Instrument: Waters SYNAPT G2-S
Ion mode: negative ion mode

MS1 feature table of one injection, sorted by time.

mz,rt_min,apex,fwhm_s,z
435.080,1.33,1.0e3,5,-
276.109,1.33,4.5e2,15,-
244.084,1.33,3.1e2,5,-
383.121,1.35,3.5e3,4,-
147.066,1.35,1.9e3,7,-
183.029,1.35,1.4e3,5,-
218.013,1.35,1.1e3,4,-
129.055,1.35,9.6e2,4,-
135.030,1.35,9.3e2,4,-
134.047,1.35,7.3e2,5,-
260.078,1.35,5.1e2,11,-
287.089,1.35,4.5e2,7,-
679.082,1.35,4.1e2,7,-
226.072,1.35,3.7e2,8,-
233.097,1.35,3.4e2,9,-
375.096,1.35,3.2e2,10,-
307.952,1.37,2.0e3,3,-
651.099,1.37,1.9e3,3,1
248.971,1.37,1.1e3,6,-
475.112,1.37,9.3e2,3,-
203.056,1.37,9.1e2,11,-
202.965,1.37,7.8e2,3,-
142.087,1.39,2.2e3,7,-
141.019,1.39,1.6e3,3,-
280.086,1.39,1.6e3,4,-
512.071,1.39,1.4e3,14,-
114.092,1.39,1.1e3,8,-
175.061,1.39,5.1e2,6,-
336.077,1.39,3.8e2,12,-
402.049,1.39,3.8e2,8,-
252.055,1.40,5.0e3,3,-
230.013,1.40,4.9e3,4,-
155.035,1.40,2.8e3,4,-
341.050,1.40,1.9e3,5,-
518.116,1.40,1.9e3,3,-
470.096,1.40,1.5e3,8,1
331.068,1.40,1.1e3,12,-
150.056,1.40,9.4e2,6,-
231.049,1.40,8.5e2,7,-
206.049,1.40,8.1e2,12,-
241.980,1.40,5.0e2,10,-
196.061,1.40,4.7e2,4,-
103.003,1.40,4.1e2,17,-
317.088,1.40,3.9e2,6,-
227.021,1.40,3.5e2,13,-
226.988,1.40,3.5e2,16,-
418.993,1.40,3.4e2,10,-
144.066,1.42,4.6e3,4,-
439.018,1.42,3.3e3,4,-
351.039,1.42,2.7e3,5,-
202.018,1.42,2.1e3,4,-
454.992,1.42,1.7e3,4,-
269.126,1.42,1.7e3,6,-
379.036,1.42,1.5e3,4,-
213.089,1.42,1.5e3,6,-
193.035,1.42,1.5e3,9,-
291.018,1.42,1.0e3,6,-
102.055,1.42,8.9e2,4,-
100.076,1.42,8.3e2,13,-
663.131,1.42,7.8e2,6,-
281.089,1.42,7.3e2,9,-
394.079,1.42,6.4e2,4,-
535.170,1.44,3.9e3,3,-
200.093,1.44,3.5e3,3,-
301.104,1.44,2.0e3,4,-
278.071,1.44,2.0e3,7,-
335.054,1.44,1.9e3,4,-
432.128,1.44,1.5e3,4,-
241.048,1.44,1.5e3,3,-
145.051,1.44,1.4e3,9,-
171.114,1.44,1.4e3,4,-
323.098,1.44,1.2e3,10,-
338.052,1.44,9.5e2,11,1
533.059,1.44,6.4e2,4,-
232.883,1.44,4.6e2,11,-
530.093,1.44,3.0e2,11,-
417.012,1.45,3.3e3,4,-
170.046,1.45,2.1e3,6,-
481.109,1.45,1.7e3,7,-
210.038,1.45,1.5e3,8,-
126.056,1.45,1.5e3,7,-
262.075,1.45,1.4e3,4,-
367.034,1.45,1.2e3,8,-
267.066,1.45,1.2e3,7,-
342.084,1.45,1.0e3,5,-
141.055,1.45,8.9e2,6,-
511.077,1.45,8.5e2,6,-
216.910,1.45,8.2e2,15,-
226.013,1.45,7.2e2,5,-
188.093,1.45,7.1e2,10,-
340.106,1.45,6.4e2,6,-
230.067,1.45,4.9e2,11,-
273.988,1.45,4.0e2,9,-
716.226,1.45,3.8e2,10,-
246.008,1.47,3.5e3,9,-
205.072,1.47,3.4e3,4,-
296.081,1.47,3.0e3,4,-
375.131,1.47,2.2e3,5,-
271.991,1.47,2.2e3,13,-
250.040,1.47,2.1e3,5,-
172.098,1.47,2.0e3,6,-
334.115,1.47,2.0e3,4,-
272.992,1.47,2.0e3,22,-
241.083,1.47,2.0e3,7,-
290.089,1.47,2.0e3,6,-
340.068,1.47,1.9e3,4,-
327.132,1.47,1.8e3,5,-
440.084,1.47,1.6e3,8,1
259.095,1.47,1.5e3,8,-
398.146,1.47,1.5e3,6,-
345.141,1.47,1.4e3,4,-
233.013,1.47,1.0e3,12,-
238.075,1.47,1.0e3,6,-
469.546,1.47,9.3e2,8,-
179.056,1.47,7.5e2,10,-
417.105,1.47,5.6e2,8,-
188.056,1.47,5.5e2,12,-
341.109,1.47,5.3e2,15,-
169.051,1.47,4.7e2,9,-
166.018,1.47,3.5e2,24,-
174.077,1.50,4.5e3,6,-
344.100,1.50,3.5e3,5,-
313.056,1.50,2.8e3,5,-
409.127,1.50,2.6e3,4,-
232.029,1.50,2.3e3,5,-
452.085,1.50,2.0e3,6,-
387.094,1.50,1.6e3,5,-
519.101,1.50,1.3e3,6,-
286.094,1.50,1.3e3,5,-
303.072,1.50,1.0e3,7,-
353.109,1.50,8.0e2,9,-
300.074,1.50,7.3e2,6,-
245.060,1.52,2.7e3,5,-
299.077,1.52,2.6e3,3,-
561.078,1.52,2.5e3,3,-
485.093,1.52,2.0e3,3,-
427.058,1.52,2.0e3,4,-
479.084,1.52,1.9e3,5,1
501.067,1.52,1.1e3,4,-
302.088,1.52,8.8e2,7,-
340.051,1.52,8.1e2,6,-
153.019,1.52,7.3e2,9,-
247.029,1.52,7.0e2,6,-
287.078,1.52,4.1e2,7,-
335.042,1.52,3.1e2,7,-
262.001,1.53,2.9e3,5,-
145.098,1.53,2.7e3,6,-
219.078,1.53,2.1e3,3,-
394.914,1.53,1.3e3,7,-
378.941,1.53,1.1e3,6,-
307.048,1.53,8.4e2,6,-
634.072,1.53,8.1e2,5,-
556.947,1.53,8.0e2,4,-
345.082,1.53,7.9e2,9,-
574.957,1.53,6.3e2,4,-
274.988,1.53,6.2e2,13,-
341.089,1.53,6.1e2,11,-
559.127,1.53,5.8e2,6,-
327.076,1.53,3.8e2,10,-
135.045,1.55,4.1e3,6,-
205.035,1.55,3.8e3,4,-
120.012,1.55,3.5e3,3,-
200.986,1.55,1.8e3,7,-
171.066,1.55,1.7e3,6,-
266.034,1.55,1.7e3,12,-
208.989,1.55,1.6e3,5,-
224.963,1.55,1.5e3,6,-
226.036,1.55,1.2e3,4,-
155.035,1.55,9.6e2,17,-
356.064,1.55,8.3e2,11,-
357.973,1.55,7.3e2,4,-
540.975,1.55,6.9e2,4,-
363.094,1.55,6.5e2,16,-
151.039,1.55,6.3e2,11,-
107.050,1.55,5.6e2,7,-
292.013,1.55,4.7e2,9,-
167.035,1.55,3.6e2,6,-
162.022,1.57,4.7e3,5,-
297.119,1.57,4.6e3,5,-
192.981,1.57,4.6e3,6,-
238.021,1.57,3.0e3,6,-
454.193,1.57,2.6e3,5,1
389.108,1.57,1.8e3,5,-
300.121,1.57,7.9e2,8,-
428.045,1.57,7.2e2,11,-
598.249,1.57,5.4e2,4,-
552.163,1.57,4.8e2,11,-
274.129,1.57,4.4e2,6,-
279.074,1.57,4.2e2,13,-
309.119,1.59,4.9e3,11,1
354.083,1.59,2.2e3,4,-
243.051,1.59,1.5e3,6,-
290.033,1.59,8.2e2,9,-
191.092,1.59,5.5e2,11,-
458.031,1.59,4.6e2,8,-
574.096,1.60,3.1e3,3,1
172.061,1.60,2.3e3,13,-
381.053,1.60,1.4e3,3,-
493.086,1.60,1.3e3,4,-
128.071,1.60,8.2e2,14,-
